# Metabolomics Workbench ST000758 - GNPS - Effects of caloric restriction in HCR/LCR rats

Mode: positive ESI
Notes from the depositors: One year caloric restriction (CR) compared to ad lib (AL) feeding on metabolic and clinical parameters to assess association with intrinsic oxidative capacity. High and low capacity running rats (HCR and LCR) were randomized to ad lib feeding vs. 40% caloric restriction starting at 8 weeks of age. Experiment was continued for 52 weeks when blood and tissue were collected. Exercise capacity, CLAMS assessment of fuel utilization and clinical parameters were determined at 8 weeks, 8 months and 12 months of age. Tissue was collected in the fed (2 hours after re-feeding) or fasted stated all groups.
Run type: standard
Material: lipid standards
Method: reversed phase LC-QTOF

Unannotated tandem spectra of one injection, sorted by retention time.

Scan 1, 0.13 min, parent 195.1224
{"mz": [54.9851,71.9472,77.0343,88.9315,88.9444,89.0557,91.0503,92.9276,98.9697,114.9449,116.9610,116.9818,117.0196,117.0679,133.0780,134.9704,135.0341,135.0925,136.0399,137.0880,150.9195,158.9869,159.0241,176.9934,177.0049,177.0386,177.1613,178.0401],
 "intensity": [4,2,3,11,2,5,2,2,59,6,100,3,3,2,8,7,10,3,7,3,2,14,4,3,1,10,3,2]}

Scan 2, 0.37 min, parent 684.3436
{"mz": [134.9941,155.0600,173.0709,186.9846,217.0939,221.0664,261.1176,268.9823,292.9365,298.9906,323.1521,340.9969,345.1355,355.0495,389.1599,429.0627,432.9763,433.1835,451.1935,477.2057,520.2344,539.2121,539.2424,561.2259,605.2469,623.9171,649.2693,667.2783],
 "intensity": [3,17,13,7,26,3,5,11,3,7,6,10,3,9,14,9,4,80,4,7,3,3,6,17,16,6,100,31]}

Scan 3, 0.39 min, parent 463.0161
{"mz": [104.9911,135.0026,186.9947,217.0057,217.0810,238.9948,244.9677,269.0013,299.0090,299.0787,299.9690,321.0055,328.9249,381.0794,381.1021,403.0915,463.0175],
 "intensity": [11,59,6,10,18,1,2,3,100,5,2,4,2,6,2,4,44]}

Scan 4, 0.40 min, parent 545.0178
{"mz": [104.9951,135.0026,164.9182,186.9953,217.0078,217.0782,238.9970,239.0112,268.9974,299.0092,320.9237,320.9945,321.0084,381.0113,381.0809,381.0994,381.1773,433.0012,463.0096,463.3115,484.9287,484.9809,490.9568,545.0128],
 "intensity": [3,38,2,12,10,13,1,2,9,100,2,1,1,12,2,2,2,9,35,2,3,8,4,41]}

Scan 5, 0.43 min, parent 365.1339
{"mz": [105.0324,128.9529,164.9210,186.9978,201.0731,245.0385,245.1120,261.0809,262.2086,262.2201,264.9205,282.9535,283.1159,283.1356,283.1533,283.1943,283.2169,304.9507,304.9671,304.9756,305.0787,305.1208,305.1891,305.2244,307.2725,346.9222,347.1787,365.1359],
 "intensity": [1,1,1,1,1,1,1,1,2,1,2,6,1,2,5,2,1,1,1,1,5,1,8,3,4,1,1,100]}

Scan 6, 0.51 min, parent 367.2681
{"mz": [59.0520,117.0902,220.9723,247.0076,249.0403,263.0138,280.1042,306.9936,350.2616,367.2687],
 "intensity": [8,7,24,21,5,16,38,11,24,100]}

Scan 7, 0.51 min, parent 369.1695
{"mz": [69.0382,77.0408,105.0700,119.0501,149.0248,157.1068,185.0947,220.8790,265.0882,352.1541,369.1662],
 "intensity": [3,1,61,2,2,1,13,5,4,2,100]}

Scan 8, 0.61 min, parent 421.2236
{"mz": [129.0673,180.9691,198.9620,214.9545,256.9500,256.9873,257.0070,274.9713,275.0123,287.1471,300.9856,333.0201,361.0062,361.0478,421.2178],
 "intensity": [1,1,1,9,2,1,3,7,8,14,6,1,2,6,100]}

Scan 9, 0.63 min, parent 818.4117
{"mz": [105.0702,119.0853,135.0799,267.1223,281.1389,295.1169,387.1795,397.1996,404.2062,415.2114,432.2379,818.4080],
 "intensity": [2,11,3,2,5,2,25,1,15,100,52,24]}

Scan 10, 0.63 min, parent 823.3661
{"mz": [409.1612,437.1929,823.3655],
 "intensity": [21,100,25]}

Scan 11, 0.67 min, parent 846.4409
{"mz": [119.0858,135.0805,281.1390,295.1175,397.2014,415.2120,432.2386,846.4416],
 "intensity": [11,3,6,1,1,100,52,27]}

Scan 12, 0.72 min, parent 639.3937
{"mz": [119.0875,135.0795,225.1957,266.8423,398.8382,414.9922,415.1982,415.2161,437.1991,438.2000,454.9286,456.9116,458.9785,472.8724,474.9371,475.0294,476.9901,490.9475,493.1602,518.9600,533.1356,535.1465,579.0488,579.1245,579.1754,579.3340,597.2926,639.4007],
 "intensity": [9,3,100,3,3,10,3,9,28,4,3,3,3,3,3,3,6,3,3,3,3,9,3,3,11,7,4,54]}

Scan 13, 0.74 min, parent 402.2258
{"mz": [88.0777,88.1133,95.0900,102.1303,119.0850,135.0795,135.1170,172.9409,256.9924,257.9651,275.0164,282.1340,297.9592,341.9876,342.0909,349.2011,367.1864,367.2121,367.3260,367.3473,385.0815,385.1538,385.1907,385.2159,385.2589,385.3198,385.3452,402.2263],
 "intensity": [6,100,2,1,4,3,2,4,2,2,2,1,2,2,2,1,2,1,5,1,2,10,4,6,2,2,4,29]}

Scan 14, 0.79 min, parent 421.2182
{"mz": [98.9756,125.0395,153.0738,154.9331,172.9351,172.9546,198.9551,212.9845,214.9518,216.9473,240.9894,256.9629,256.9997,258.9956,275.0082,287.1454,287.1746,300.9912,301.0110,316.9688,319.0003,338.9687,361.1484,379.0034,386.3094,404.2355,404.3703,421.2197],
 "intensity": [1,1,5,1,2,1,4,1,4,1,5,3,12,1,9,14,1,4,2,1,3,2,1,1,1,1,1,100]}

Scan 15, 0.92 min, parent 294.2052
{"mz": [57.0729,83.0525,115.0376,115.0520,129.0203,131.0894,133.0990,133.1131,135.0805,137.0630,151.1107,157.0494,161.0972,165.0552,175.1147,179.1047,179.1155,193.1162,203.1026,203.1441,217.1570,221.1159,221.1426,277.1304,277.1786,277.1986,277.2161,294.2054],
 "intensity": [4,2,5,2,1,2,6,1,3,6,1,33,40,7,9,9,2,2,27,2,3,100,7,11,23,4,10,29]}

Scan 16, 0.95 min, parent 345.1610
{"mz": [59.0664,102.1330,105.0337,118.0804,138.9674,152.0593,153.0669,154.0700,163.0745,164.9979,165.0076,165.0837,169.0639,181.0122,183.0085,199.1633,215.0286,216.0258,225.0082,234.0394,240.9648,241.0272,243.0127,285.0642,310.2049,327.0729,328.0803,328.2149],
 "intensity": [3,2,2,2,2,6,3,2,10,4,8,19,2,7,2,2,3,5,9,7,4,3,3,2,7,5,100,2]}

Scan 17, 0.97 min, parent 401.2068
{"mz": [59.0622,88.1131,119.0825,194.9266,214.9539,221.0137,231.2473,234.9948,236.9428,236.9852,237.9030,253.0320,253.0387,258.9736,279.0058,280.9175,289.0707,296.9547,297.0088,301.1644,314.9655,338.9664,340.9380,340.9706,341.0972,366.3451,383.3332,384.3137],
 "intensity": [100,6,2,2,4,2,2,3,4,2,2,3,2,4,2,11,12,17,2,3,5,8,2,2,13,2,4,7]}

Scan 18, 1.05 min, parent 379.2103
{"mz": [101.0611,149.0214,154.9337,172.9420,196.9425,196.9594,198.9599,214.9532,232.9636,232.9998,249.0848,256.9619,256.9986,257.9656,258.9432,258.9609,261.1432,274.9788,275.0103,275.9872,276.9483,276.9689,292.9859,318.9558,318.9716,319.0078,319.1506,337.0190],
 "intensity": [2,14,8,18,8,2,4,100,22,2,3,30,9,5,10,19,2,7,16,3,4,3,3,2,5,10,4,2]}

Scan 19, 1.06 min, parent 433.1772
{"mz": [88.1106,107.0846,119.0844,120.0908,133.0591,135.0791,136.0815,214.9569,256.9623,266.9159,284.9570,312.9674,313.1671,313.2196,319.2975,328.8904,373.0141,373.2472,388.1893,414.9540,416.2059,416.2226,416.2525,416.2716,416.3054,433.1738],
 "intensity": [3,9,72,32,7,31,37,25,60,18,10,20,25,10,5,21,22,16,6,37,25,98,23,17,17,100]}

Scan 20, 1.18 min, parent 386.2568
{"mz": [57.0719,88.1132,123.0805,137.0951,151.0333,165.0915,179.1089,183.1022,207.1002,209.1510,221.1499,223.0935,225.1121,235.0990,253.1054,281.1741,291.1609,309.1713,323.2208,326.1601,327.0783,351.2175,351.2926,351.3276,368.3257,369.1229,369.1937,386.2529],
 "intensity": [6,6,4,4,4,28,11,6,8,13,8,8,19,5,10,100,14,15,35,6,19,42,7,6,4,23,5,89]}

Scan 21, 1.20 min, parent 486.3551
{"mz": [88.1124,105.0693,149.0228,172.9828,214.9900,216.9610,277.0164,278.9224,278.9861,296.0175,299.1620,302.0336,303.9093,320.9784,322.0134,323.9640,328.9623,340.9670,364.0125,382.0519,384.1596,399.2555,408.9976,424.9695,425.9200,425.9753,469.3620,486.3566],
 "intensity": [42,2,6,2,4,2,2,2,2,3,2,3,2,1,1,3,3,2,2,2,2,6,2,3,3,2,2,100]}

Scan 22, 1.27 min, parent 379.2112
{"mz": [98.9735,101.0596,121.0295,149.0214,154.9304,172.9421,196.9402,198.9585,214.9534,214.9923,232.0782,232.9660,232.9946,256.9625,256.9970,257.9821,258.9604,274.9773,275.0139,276.9558,276.9857,293.0344,316.9753,318.9620,318.9908,319.1515,336.9698,360.8417],
 "intensity": [2,2,1,13,5,12,4,2,100,3,2,17,1,22,11,6,33,10,13,6,5,2,1,3,8,2,2,2]}

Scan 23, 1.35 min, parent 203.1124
{"mz": [80.0603,82.9987,95.0905,101.0086,101.9562,102.0099,102.9543,107.0475,108.0846,111.0051,119.0208,125.0254,141.0660,143.0164,143.0351,143.0567,145.0667,151.0793,161.0228,161.0666,161.0947,161.9655,161.9735,168.1129,185.0659,185.1304,186.1134,203.1133],
 "intensity": [2,53,2,100,3,7,4,3,2,5,20,6,9,21,10,42,8,3,8,23,7,2,3,3,2,4,8,19]}

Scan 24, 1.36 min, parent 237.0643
{"mz": [54.9872,56.9676,57.0713,71.9549,88.1135,96.9952,98.9759,99.0143,103.0730,116.9691,116.9868,117.0238,121.1032,149.0238,149.1339,158.9956,159.0330,175.0632,177.0056,177.0430,177.0779,181.1216,195.0371,219.0190,219.0525,219.0877,219.1268,219.2088],
 "intensity": [4,3,2,3,3,1,100,2,2,7,6,2,2,1,1,63,32,2,17,9,3,2,9,5,15,6,2,2]}

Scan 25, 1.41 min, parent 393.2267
{"mz": [59.0596,149.0174,149.0276,150.0291,167.0390,270.9818,272.9475,332.9576,374.9222],
 "intensity": [10,25,100,31,43,14,27,30,64]}

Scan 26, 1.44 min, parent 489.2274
{"mz": [105.0701,111.0439,119.0482,203.1094,211.0630,227.0648,229.0771,262.9082,278.9079,280.9846,281.0284,293.0971,353.2299,368.9142,368.9641,369.0037,369.0457,369.1691,369.1927,383.1345,387.2064,392.3536,426.8560,429.1072,429.2161,472.2872,472.3378,489.2234],
 "intensity": [49,3,13,4,12,2,15,3,5,4,3,6,3,4,4,4,3,22,11,11,4,3,3,3,5,4,2,100]}

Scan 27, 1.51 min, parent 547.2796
{"mz": [59.0630,89.0640,119.0859,133.0929,134.0869,232.8899,291.2339,292.2300,302.8629,336.9221,364.8945,366.9410,382.9360,383.1504,390.8675,398.9367,404.2403,530.3701,530.4102,545.5248,547.2794],
 "intensity": [18,1,3,1,1,1,1,2,1,1,1,1,1,2,1,1,3,14,2,1,100]}

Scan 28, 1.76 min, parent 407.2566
{"mz": [98.9761,149.0199,149.0490,152.9148,154.9316,155.0128,170.9222,197.0058,209.0141,214.9539,217.0187,222.8869,223.0661,224.0643,227.0509,253.2517,256.9645,258.9753,259.0712,260.9551,282.0528,286.9672,297.0765,347.0947,372.2848,390.1085,407.2617],
 "intensity": [8,13,33,17,24,17,21,11,12,30,12,30,16,16,8,4,13,4,44,4,39,47,19,5,5,37,100]}

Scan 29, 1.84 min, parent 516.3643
{"mz": [97.1033,104.1116,123.1136,131.0078,240.0960,256.9682,327.2891,328.2864,330.8782,333.2931,333.3079,336.2204,394.0479,414.9447,419.3734,428.2834,457.2901,465.0500,481.3948,499.3640,516.3646],
 "intensity": [1,1,1,1,1,1,17,1,1,3,2,1,1,1,1,1,26,1,1,1,100]}

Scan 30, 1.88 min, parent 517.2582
{"mz": [105.0709,119.0842,131.0074,133.0655,229.0873,243.1097,249.1172,293.1017,308.8630,328.2921,332.9284,334.3002,336.9347,350.8827,374.9408,383.1885,386.8869,396.9135,397.1556,397.1953,412.9408,413.0182,434.2462,456.9210,456.9470,457.2914,458.2899,517.2570],
 "intensity": [7,43,3,9,3,5,3,4,2,17,3,14,3,3,3,9,3,8,5,4,6,3,3,6,4,12,38,100]}
